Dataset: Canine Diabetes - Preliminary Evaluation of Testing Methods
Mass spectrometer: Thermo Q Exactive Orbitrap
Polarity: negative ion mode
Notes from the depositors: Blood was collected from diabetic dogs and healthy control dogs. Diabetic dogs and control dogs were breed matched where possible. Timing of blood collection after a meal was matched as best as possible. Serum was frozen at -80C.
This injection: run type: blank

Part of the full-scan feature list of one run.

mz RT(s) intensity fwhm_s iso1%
117.056 1016 2.8e4 3 -
874.491 1017 1.1e5 20 -
870.547 1017 7.5e4 17 -
175.887 1017 3.6e4 4 -
128.929 1017 4.3e4 26 -
94.980 1017 2.8e4 2 -
157.012 1017 3.0e4 2 -
148.939 1017 1.0e5 256 -
203.939 1017 3.6e4 1 -
330.899 1017 3.2e4 5 -
180.900 1017 2.5e4 2 -
182.900 1018 1.2e5 26 -
328.904 1018 7.8e4 88 -
184.897 1018 7.2e4 24 -
195.906 1018 4.8e4 7 -
164.839 1018 3.9e4 14 -
792.531 1018 5.6e4 11 59
161.914 1018 3.3e4 2 -
293.176 1018 3.2e4 10 -
122.036 1018 2.9e4 2 -
83.930 1018 3.2e4 4 -
821.564 1018 2.9e4 4 -
127.015 1018 5.9e4 25 -
885.550 1018 2.6e4 2 -
75.008 1018 2.6e4 1 -
812.582 1019 6.0e4 31 -
94.925 1019 2.9e4 1 -
196.025 1019 8.5e4 23 -
116.796 1019 6.0e4 1 -
871.556 1019 3.6e4 10 -
800.545 1019 1.6e5 15 53
196.922 1019 6.0e4 111 -
213.015 1019 1.2e5 26 -
840.580 1019 8.8e4 44 -
118.992 1019 7.1e4 129 -
875.493 1019 6.5e4 17 -
872.564 1019 3.6e4 12 -
241.057 1019 2.7e4 7 -
178.842 1019 1.2e5 21 -
128.881 1019 6.5e4 22 -
137.967 1019 4.6e4 8 -
170.944 1019 3.4e4 13 -
151.015 1019 3.3e4 4 -
180.923 1019 3.2e4 5 -
110.025 1019 2.8e4 3 -
157.872 1019 2.5e4 2 -
138.860 1020 9.3e4 25 -
165.894 1020 4.1e4 17 -
794.538 1020 3.1e4 3 -
162.842 1020 2.6e4 3 -
116.963 1020 1.3e5 2 -
144.992 1020 5.5e4 25 -
814.515 1020 2.5e4 2 29
116.795 1020 7.0e4 1 -
180.840 1020 6.4e4 20 -
896.475 1020 4.9e4 4 -
84.990 1020 3.1e4 1 -
177.078 1021 4.7e4 2 -
162.067 1021 4.2e4 2 -
229.085 1021 3.6e4 2 -
203.069 1021 3.5e4 2 -
125.019 1021 3.2e4 2 -
217.084 1021 3.2e4 2 -
166.062 1021 2.8e4 1 -
241.084 1021 2.6e4 1 -
126.031 1021 1.4e5 2 -
179.057 1021 1.3e5 2 -
163.026 1021 1.2e5 2 -
187.074 1021 1.0e5 2 -
227.069 1021 8.1e4 2 -
201.053 1021 8.1e4 2 -
164.058 1021 7.7e4 1 -
201.090 1021 7.1e4 2 -
212.081 1021 4.9e4 2 -
100.999 1021 4.1e4 2 -
200.094 1021 3.8e4 2 -
239.069 1021 3.3e4 1 -
166.025 1021 3.1e4 1 -
162.079 1021 3.1e4 2 -
203.058 1021 2.9e4 3 -
212.046 1021 2.8e4 2 -
151.026 1021 1.2e5 3 -
190.074 1021 1.0e5 2 -
210.054 1021 6.6e4 4 -
191.058 1021 6.5e4 3 -
137.023 1021 6.4e4 4 -
250.085 1021 6.2e4 2 -
226.085 1021 5.8e4 1 -
214.074 1021 5.0e4 3 -
201.066 1021 4.5e4 2 -
112.028 1021 4.0e4 2 -
178.050 1021 3.8e4 2 -
189.078 1021 2.8e4 2 -
200.058 1021 1.6e5 3 -
162.043 1021 1.4e5 3 -
140.047 1021 1.4e5 2 -
213.089 1021 1.2e5 2 -
198.067 1021 1.2e5 2 -
152.047 1021 1.0e5 2 -
215.069 1021 1.0e5 2 -
